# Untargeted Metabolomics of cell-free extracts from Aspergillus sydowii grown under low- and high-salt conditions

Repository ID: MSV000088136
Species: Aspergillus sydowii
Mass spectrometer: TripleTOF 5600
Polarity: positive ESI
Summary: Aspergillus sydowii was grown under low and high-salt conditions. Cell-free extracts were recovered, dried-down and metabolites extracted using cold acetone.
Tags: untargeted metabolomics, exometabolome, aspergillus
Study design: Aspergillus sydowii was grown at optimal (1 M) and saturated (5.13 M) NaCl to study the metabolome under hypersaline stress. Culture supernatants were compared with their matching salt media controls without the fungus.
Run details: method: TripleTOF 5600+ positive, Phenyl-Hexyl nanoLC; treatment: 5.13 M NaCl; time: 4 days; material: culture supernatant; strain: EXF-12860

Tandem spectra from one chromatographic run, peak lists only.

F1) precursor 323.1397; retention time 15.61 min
strong (>30%): 131.0500 158.0591 305.1303 323.1374
medium (5-30%): 127.0743 141.0352 143.0718 146.0625 174.0758 175.0904 235.1655 259.1881 277.1008 288.1005 305.1757 305.1949 305.2098 305.2337

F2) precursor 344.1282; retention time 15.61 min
strong (>30%): 344.1270
medium (5-30%): 114.0649 149.1026 165.0944 202.1006 213.0549 255.0492 308.1870
weak (<5%): 60.0608 111.0768 123.0756 149.0928 174.9858 217.1010 284.1949 326.2295

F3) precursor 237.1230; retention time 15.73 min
strong (>30%): 191.1171 219.1537 237.1205
medium (5-30%): 149.0426 165.8985 193.1845 217.1410 219.0855
weak (<5%): 57.0730 125.0591 135.0560 149.0226 191.0477 195.0947 195.9144 195.9498 219.1035 219.2024

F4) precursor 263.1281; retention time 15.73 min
strong (>30%): 139.0382 163.0748 217.1241 227.1102 245.1126
medium (5-30%): 95.0504 121.0288 123.0434 143.0804 147.1150 157.0996 171.0754 171.1105 199.1150 201.0901 209.0999 227.0964 245.1589

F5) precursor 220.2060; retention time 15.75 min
strong (>30%): 205.1582 220.2041
weak (<5%): 136.1100 178.9663 185.1245 185.1510 201.9874 202.0997 204.1373 218.1434 218.1618

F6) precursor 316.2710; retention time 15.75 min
strong (>30%): 60.0576 298.1328 316.2675
medium (5-30%): 73.0431 133.1013 156.1047 176.1121 203.1144 216.1335 257.0519 258.1230 263.1605 270.0505 275.0569 281.1754 298.2184 298.2427
weak (<5%): 86.0961

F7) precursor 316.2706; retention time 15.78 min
strong (>30%): 60.0581 257.0481 275.0530 275.0713 316.2718
medium (5-30%): 123.1109 132.1004 172.9867 196.0198 216.1346 235.1717 257.0316 270.0491 270.0954 275.1528 281.1683 298.1440
weak (<5%): 95.0906

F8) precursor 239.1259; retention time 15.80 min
strong (>30%): 239.1247
medium (5-30%): 193.0474 193.0990 197.0719 221.1566
weak (<5%): 57.0715 107.0867 113.0933 123.0047 123.0795 146.0262 147.1152 151.0327 169.1059 203.1410 221.0797 221.0924 221.1097

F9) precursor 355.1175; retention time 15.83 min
strong (>30%): 255.0511 267.0000 273.0621
medium (5-30%): 73.0476 151.1106 211.1038 263.1162 281.0511 285.0122 291.0818 301.2295 309.0862 314.0858 314.1027 319.2208 337.1840 337.2085 337.2532

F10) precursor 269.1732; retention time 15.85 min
strong (>30%): 125.0970 149.1315 159.1188 177.1270 195.1347 223.0939 223.1693 234.1405 251.0638 251.1301 251.1606 251.1775 251.2114 252.1813
medium (5-30%): 167.1099 171.1070 195.1018 251.1110

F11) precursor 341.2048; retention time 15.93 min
strong (>30%): 137.0573 182.1203 291.1047 323.1269
medium (5-30%): 159.1186 175.0803 270.0771 271.0959 295.2075 311.1394 323.1461

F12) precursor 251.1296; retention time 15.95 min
strong (>30%): 233.1356 251.1288
medium (5-30%): 75.0265 121.0301 129.0729 139.0402 166.0847 167.0871 177.0502 209.0810 233.1650
weak (<5%): 120.0777 121.0763 121.0839 149.0219 157.1008 163.0674 215.1469

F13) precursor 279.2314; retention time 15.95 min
strong (>30%): 149.0235
medium (5-30%): 205.0864
weak (<5%): 201.0458 279.2306

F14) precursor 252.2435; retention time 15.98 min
strong (>30%): 252.2427
medium (5-30%): 188.9861 234.1348
weak (<5%): 121.0269 125.1077 139.0373 150.0306 158.9757 160.9836 167.0856 168.0937 175.9785 176.1093 188.0125 192.0083 216.1209 234.0230 234.1755

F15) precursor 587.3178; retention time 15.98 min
strong (>30%): 373.1986 587.3163
medium (5-30%): 216.1225
weak (<5%): 123.1156 125.1007 159.0650 176.0894 202.1052 242.1411 298.2073 326.1845 326.2023 333.1603 333.1815 371.9821 399.2248 455.2643

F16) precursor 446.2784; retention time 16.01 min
strong (>30%): 342.0195 446.2787
medium (5-30%): 136.0603 335.2352 341.0158 410.2752 428.2556 428.3060 430.1019
weak (<5%): 147.0631 253.1578 317.2216 335.2524 356.0637 428.2688 428.2856 429.1121 430.0718

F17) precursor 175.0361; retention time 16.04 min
strong (>30%): 122.0091 175.0355
medium (5-30%): 87.0458 88.0224 89.0587 91.0560 105.0335 128.9509 133.9254 157.0678 157.0924
weak (<5%): 54.0390 116.9747 129.0190 129.0897 129.1324 130.9686 157.1069

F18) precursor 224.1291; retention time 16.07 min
strong (>30%): 137.9647 164.1069 182.1159 182.9607 224.1266
medium (5-30%): 138.9710 141.9328 150.0261 153.0012 178.0543 181.0355 182.9991 183.0497 196.1218 201.0578 208.0334
weak (<5%): 141.9608 206.0794

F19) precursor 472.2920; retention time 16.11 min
strong (>30%): 216.1235 258.1708 472.2921
weak (<5%): 123.1165 159.0636 176.0904 201.1110 242.1410 284.1834 298.1966 340.2451 355.2606 372.2326 431.2768 447.2491

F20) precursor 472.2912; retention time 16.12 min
strong (>30%): 216.1229 258.1701 472.2928
weak (<5%): 123.1162 159.0662 176.0906 201.1118 218.1403 242.1462 284.1891 298.2034

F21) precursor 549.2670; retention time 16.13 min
strong (>30%): 426.1877 444.2009 447.1849 462.2040 477.2041
medium (5-30%): 391.1580 408.1769 411.1690 424.1787 431.1849 442.1652 442.1933 465.2214 467.1985 467.2180 495.2113 495.2295 549.2672

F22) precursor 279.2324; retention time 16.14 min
strong (>30%): 149.0237
medium (5-30%): 205.0859 279.2329
weak (<5%): 201.0468

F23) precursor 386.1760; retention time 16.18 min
strong (>30%): 228.0414 368.2863 386.1754
medium (5-30%): 228.0594 238.1414 256.1609 281.0440 282.0445 295.2345 298.1080 298.1302 340.1387 345.0297 350.2250 350.2514 368.1809 368.1972 368.2414

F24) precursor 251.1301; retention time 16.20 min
strong (>30%): 233.1353
medium (5-30%): 75.0280 121.0272 135.0825 139.0396 166.0863 167.0864 169.1060 205.1288 209.0873 251.1302
weak (<5%): 99.0431 149.0190 159.1169 163.0770 181.0476 191.1461 233.1937

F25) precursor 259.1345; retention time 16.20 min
strong (>30%): 189.1262 201.0923 259.1361
medium (5-30%): 131.0885 159.0776 161.1336 171.1747 173.1005 175.1066 184.8661 185.1130 195.0910 213.0288 223.1696 241.1080 241.1268 241.1506 241.1928

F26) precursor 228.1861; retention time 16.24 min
strong (>30%): 128.9506 210.1714 228.1870
medium (5-30%): 123.1131 132.1062 140.9616 141.9583 164.1518 174.1360 208.1720
weak (<5%): 145.9501 181.1553 182.1479 186.9760 187.0088 187.0203 200.1905

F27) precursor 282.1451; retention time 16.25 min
strong (>30%): 123.1202 193.9669 222.1527 235.1544 236.0532 245.8896 247.1171 264.0181 264.1311 264.1768 264.2026 265.1460
medium (5-30%): 137.1091 150.9748 157.1120 175.1031 175.1110

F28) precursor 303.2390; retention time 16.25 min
strong (>30%): 60.0576 257.1266
medium (5-30%): 86.0974 137.0579 151.0447 245.0662 257.2567 285.1342 285.1819
weak (<5%): 133.0964

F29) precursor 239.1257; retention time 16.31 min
strong (>30%): 239.1251
medium (5-30%): 151.0743 163.0758 193.0440 197.0758
weak (<5%): 105.0350 123.0028 145.0087 151.0344 153.9999 165.0120 171.0216 183.0243 203.1771 221.0704 221.0884 221.1420 221.1579

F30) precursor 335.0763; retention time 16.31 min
strong (>30%): 167.0312 168.0403 207.0694 271.2052 299.2016 317.2114 335.0757
medium (5-30%): 147.0816 159.0793 205.1212 207.1392 219.1737 220.1817 253.1923 263.1796 271.1784 289.2314 294.0454

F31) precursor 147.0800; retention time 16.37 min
strong (>30%): 89.0612 147.0812
medium (5-30%): 61.0312 119.0856

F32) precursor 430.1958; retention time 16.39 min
strong (>30%): 266.0587 389.1642
medium (5-30%): 187.0083 216.1245 222.0323 227.0376 231.0345 243.0631 244.0385 271.0660 272.0683 284.0725 309.0697 348.1440 353.1653 366.1476 371.1434 371.1685

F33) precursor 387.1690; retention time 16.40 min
strong (>30%): 229.0354 369.1660 387.1640
medium (5-30%): 140.9819 170.9935 185.0184 197.0468 199.0315 230.0506 241.0682 269.0747 277.2124 287.0756 295.0938 351.1401 351.1623 351.1992 369.1493

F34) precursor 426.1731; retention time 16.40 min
strong (>30%): 262.0680 267.0708 362.1557
medium (5-30%): 227.0306 227.0390 240.0471 244.0466 252.0451 268.0453 326.1328 344.1414 346.1718 349.1429 349.1640 367.1539 385.1793 390.1425 408.1646

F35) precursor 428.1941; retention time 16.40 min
strong (>30%): 387.1672
medium (5-30%): 185.0080 199.0287 229.0363 264.0613 269.0720 270.0736 287.0851 351.1407 364.1582 369.1588 369.1950 410.2410 428.1933
weak (<5%): 156.9734 171.0027 197.0527 264.0746

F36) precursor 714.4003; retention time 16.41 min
strong (>30%): 267.0682 348.1409 349.1456 366.1564 367.1575 384.1680 385.1668
medium (5-30%): 226.0385 227.0362 266.0576 330.1172 332.1432 350.1523 398.1382 399.1468 438.1686 478.1922 478.2184

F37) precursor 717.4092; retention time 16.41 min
strong (>30%): 369.1558 387.1683
medium (5-30%): 229.0378 269.0691 351.1480
weak (<5%): 170.9965 185.0094 197.0467 199.0268 241.0713 267.0647 268.0692 287.0790 349.1474 350.1512 368.1674 386.1792

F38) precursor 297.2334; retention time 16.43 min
strong (>30%): 279.2260 281.0486 297.2312
medium (5-30%): 173.1116 243.2031 251.2128 261.2101 277.2029 277.2247
weak (<5%): 99.0779 152.1188 164.1142 175.1453 203.1810 204.1475 249.2245 251.1716 251.2309

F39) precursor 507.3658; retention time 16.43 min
strong (>30%): 277.2135 295.2291 317.1980 335.2014 353.2162 471.3506 489.3596 507.3625
medium (5-30%): 155.1116 211.1470 303.2304 321.2379 339.2212 354.2245 373.2703 435.3225 453.3290 471.3298

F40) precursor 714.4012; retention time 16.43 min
strong (>30%): 266.0583 267.0672 348.1411 349.1467 366.1485 367.1556 384.1698 385.1665
medium (5-30%): 226.0396 227.0372 244.0385 332.1343 352.1217 366.1753 399.1490 438.1755
weak (<5%): 266.0802 478.2048

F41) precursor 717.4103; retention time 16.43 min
strong (>30%): 369.1574 387.1673
medium (5-30%): 197.0461 229.0347 269.0717
weak (<5%): 140.9852 170.9926 227.0368 228.0467 241.0769 267.0672 268.0759 287.0886 351.1321 351.1554 367.1541 368.1559 386.1833

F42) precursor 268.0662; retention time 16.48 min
strong (>30%): 227.0351
medium (5-30%): 225.0209 233.1337 250.1362
weak (<5%): 154.9630 186.1369 194.1239 195.0978 208.0822 222.1568 232.1434 232.1997 240.1361 245.0528 250.1095 250.1770 250.2559

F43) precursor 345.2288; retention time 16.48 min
strong (>30%): 155.1062 345.2318
medium (5-30%): 291.1920
weak (<5%): 109.1023 191.0675 203.1148 211.1328 223.1293 239.1084 257.1073 275.2183 285.1389 291.2656 292.1972 299.1436 300.1694 309.1502 309.2038

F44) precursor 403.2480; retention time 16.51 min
strong (>30%): 217.0826 231.0983 357.1477 357.2052 367.2513 403.2498
medium (5-30%): 185.0789 202.1106 213.0876 219.0550 243.0974 263.0782 283.1252 357.2516 367.1828 385.0929 385.1550 385.3101

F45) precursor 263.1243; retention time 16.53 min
strong (>30%): 139.0375 199.0685 217.0794 245.1059 263.1230
medium (5-30%): 121.0273 123.0445 185.0975 199.0924 201.0932 217.1202 217.1395 227.0998 235.0928 244.8823 245.1634 245.1787 245.2315

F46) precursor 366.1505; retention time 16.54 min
strong (>30%): 227.0377 228.0458 348.2287
medium (5-30%): 225.0193 256.0413 270.0570 274.1048 279.0532 279.0968 294.0116 309.0830 313.2313 320.1359 320.1516 325.0573 348.1797 348.2069 366.1463

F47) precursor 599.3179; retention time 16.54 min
strong (>30%): 216.1230 385.1984 599.3195
medium (5-30%): 338.1918 370.1930 385.1783 552.3055
weak (<5%): 123.1121 159.0685 176.0895 202.0988 284.1862 298.1982 369.1938 411.2115 467.2693 467.3102 552.3416

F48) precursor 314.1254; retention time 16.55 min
strong (>30%): 182.0810 278.2210 279.1960 296.2290
medium (5-30%): 140.1131 155.1063 156.1094 219.1756 242.1982 243.1717 250.2289 254.8625 258.8590 260.2058 261.1838 272.8901 296.1703 297.2077

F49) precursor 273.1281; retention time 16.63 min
strong (>30%): 255.2111
medium (5-30%): 159.1157 161.1326 213.1651
weak (<5%): 133.1014 145.1010 147.1153 173.1335 187.1483 199.1507

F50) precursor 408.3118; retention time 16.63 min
strong (>30%): 337.2528 354.2790
medium (5-30%): 227.1417 319.2390 372.2869
weak (<5%): 159.1147 209.1334 213.1624 229.1588 295.2327 353.1412 355.2567 390.3041

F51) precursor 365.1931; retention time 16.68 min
strong (>30%): 198.1117
medium (5-30%): 115.0360 123.1146 150.1012 151.1133 167.1042 267.0884 275.1758 319.1445
weak (<5%): 113.0597 123.0886 135.0791 168.1115 216.1222 329.1933 347.1294 347.2002 347.2181

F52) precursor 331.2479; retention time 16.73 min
strong (>30%): 277.2146 295.2234
medium (5-30%): 171.1010 185.1098 249.2123 259.2050 290.0860 313.1578 313.2569
weak (<5%): 107.0855 113.0601 125.0965 135.1172 139.1105 147.1158 149.1317 181.1227 185.1259

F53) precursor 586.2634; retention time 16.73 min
strong (>30%): 299.1342 428.1694
medium (5-30%): 215.1128 283.1473 324.1345 384.1902 443.1911 444.1990 513.2123 586.2705
weak (<5%): 86.0979 213.0593 214.1256 220.1416 235.1640 356.2054 444.1759 470.1749

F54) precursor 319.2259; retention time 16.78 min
strong (>30%): 273.0688 319.2248
medium (5-30%): 123.1136 153.9944 165.0908 205.1230 273.1099 273.2201 301.2126
weak (<5%): 173.0087 207.0748 213.1558 255.0490 255.0944 255.2057 259.2502 273.1818 283.2125

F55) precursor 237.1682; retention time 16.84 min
strong (>30%): 217.1392 219.1547 237.1697
medium (5-30%): 149.0586 149.0948 154.9755 191.0616 192.9599 201.1623 209.0760 219.0865 219.1780
weak (<5%): 89.0648 107.0961 125.0563 149.0755 195.9478 219.1037

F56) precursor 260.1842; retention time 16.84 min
strong (>30%): 217.1394 219.1562
medium (5-30%): 173.0121 177.1122 182.1619 187.0886
weak (<5%): 87.0603 91.0517 129.0628 149.0735 179.1440 187.1058 189.1330 190.1287 190.1471 214.1559 242.0503 242.1563

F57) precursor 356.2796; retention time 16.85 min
strong (>30%): 320.2577 338.2692
medium (5-30%): 62.0621 144.1040 173.1299 252.1911 266.9969 267.9938 268.2297 280.2259 311.2202
weak (<5%): 161.1321 213.0919 223.1702 259.2049 277.2122 277.2310 279.0734

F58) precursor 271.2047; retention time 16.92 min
strong (>30%): 253.1958 271.2036
medium (5-30%): 197.0895 197.1314 213.1637 229.2162
weak (<5%): 125.0965 145.0997 149.1305 159.1161 169.0837 171.1167 183.1200 188.9883 209.0229 217.1941 225.0603 235.2126

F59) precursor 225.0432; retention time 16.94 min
strong (>30%): 209.0302
medium (5-30%): 179.1315
weak (<5%): 161.1290 169.0942 179.0649 183.1208 183.9639 197.1329 207.0326 207.1355 208.0334

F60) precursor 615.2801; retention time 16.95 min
strong (>30%): 144.1012 540.2517 615.2814
medium (5-30%): 172.0975 324.1340 328.2001 351.2113 385.2232 458.2033 515.2539 540.2922
weak (<5%): 149.0999 213.0592 357.2399 454.1768 468.2645 475.1959 515.2752

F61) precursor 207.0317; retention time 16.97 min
strong (>30%): 207.0319
medium (5-30%): 189.1594
weak (<5%): 73.0679 85.0639 102.9956 121.0275 133.0663 147.0251 147.0824 149.0274 149.0522 160.9568 161.1290 179.1617 188.9839 189.0910 189.1225 191.0062

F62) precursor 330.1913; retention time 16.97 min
strong (>30%): 190.0719 274.1262 277.2145
medium (5-30%): 115.0369 123.1143 158.0456 198.1192 221.1523 230.1003 241.2118 256.1197 259.2076 274.1516 276.2076 294.2159 295.2338 312.1782 330.1939

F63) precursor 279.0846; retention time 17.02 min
strong (>30%): 149.0234
medium (5-30%): 205.0850 233.0695 261.0658

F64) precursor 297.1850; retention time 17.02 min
strong (>30%): 281.0500 297.1843
medium (5-30%): 251.1769 279.2294
weak (<5%): 145.1009 265.0225 279.1848 282.1606

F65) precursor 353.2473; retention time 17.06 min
strong (>30%): 353.2428
medium (5-30%): 235.1501 245.1550 253.1590 271.1705 297.1853 317.2269 335.2382
weak (<5%): 143.0891 209.1322 223.1501 225.1623 227.1454 243.1364 267.1703 285.1861 307.2428 311.2004

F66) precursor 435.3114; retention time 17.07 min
strong (>30%): 353.2478 371.2596
medium (5-30%): 235.1497 245.1557 271.1686 335.2340 389.2810 427.2099
weak (<5%): 209.1268 219.1717 253.1523 297.1816 317.2181 389.1356 417.2302 417.2592 425.1623 427.1632

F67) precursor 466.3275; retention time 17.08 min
strong (>30%): 60.0581 335.2375 353.2459
medium (5-30%): 245.1369 317.2255 335.2147 336.2558 354.2411 354.2610 368.1891 371.2565 371.2853 389.2809 425.1708 425.1902 430.2408 448.1800 448.2054

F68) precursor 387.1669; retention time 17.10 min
strong (>30%): 367.1790 387.1704
medium (5-30%): 199.0227 228.1077 269.0668 271.0520 281.0531 346.1425 349.1716 351.1544 351.2268 353.2409 357.2415 369.1419 369.1920 369.2378 385.1389
weak (<5%): 170.9922

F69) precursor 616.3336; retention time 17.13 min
strong (>30%): 402.2137 616.3339
medium (5-30%): 216.1227 258.1696 274.2731 360.1665
weak (<5%): 123.1200 145.0472 159.0628 201.1136 218.1425 275.2770 320.1393 340.2433 362.1834 386.1840 401.2480 541.2599

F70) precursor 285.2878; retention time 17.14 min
strong (>30%): 240.2337 285.2883
medium (5-30%): 276.2712
weak (<5%): 57.0712 159.1179 159.1407 189.1695 197.1130 197.1570 239.1198 249.1785 267.0640 267.1846 267.2042 267.2227 268.9922 276.2899

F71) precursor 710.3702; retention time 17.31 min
strong (>30%): 282.0571 382.1505
medium (5-30%): 226.0416 227.0390 244.0389 264.0465 265.0539 283.0618 348.1390 364.1458 365.1398 366.1468 383.1543
weak (<5%): 236.0532 284.0660 293.2074 346.1255 381.1437

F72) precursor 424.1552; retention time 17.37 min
strong (>30%): 265.0524 283.0612 378.1530
medium (5-30%): 260.0590 278.0591 279.0692 311.0559 342.1330 350.1670 360.1443 364.1415 365.1315 388.1378
weak (<5%): 248.0474 250.0713 260.0448 293.0493 365.1602

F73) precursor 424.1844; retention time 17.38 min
strong (>30%): 265.0495 283.0636 378.1520
medium (5-30%): 278.0619 279.0684 293.0476 311.0595 342.1288 353.2426 360.1352 365.1451
weak (<5%): 249.0624 260.0469 281.0472 302.1967 347.1457 378.1792 383.1507

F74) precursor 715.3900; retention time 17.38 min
strong (>30%): 269.0482 387.1670
medium (5-30%): 227.0337 267.0527 287.0598 351.1420 369.1505 385.1611 385.1814
weak (<5%): 172.9882 197.0451 228.0487 229.0350 268.0444 285.0621 349.1509 350.1458 385.1272
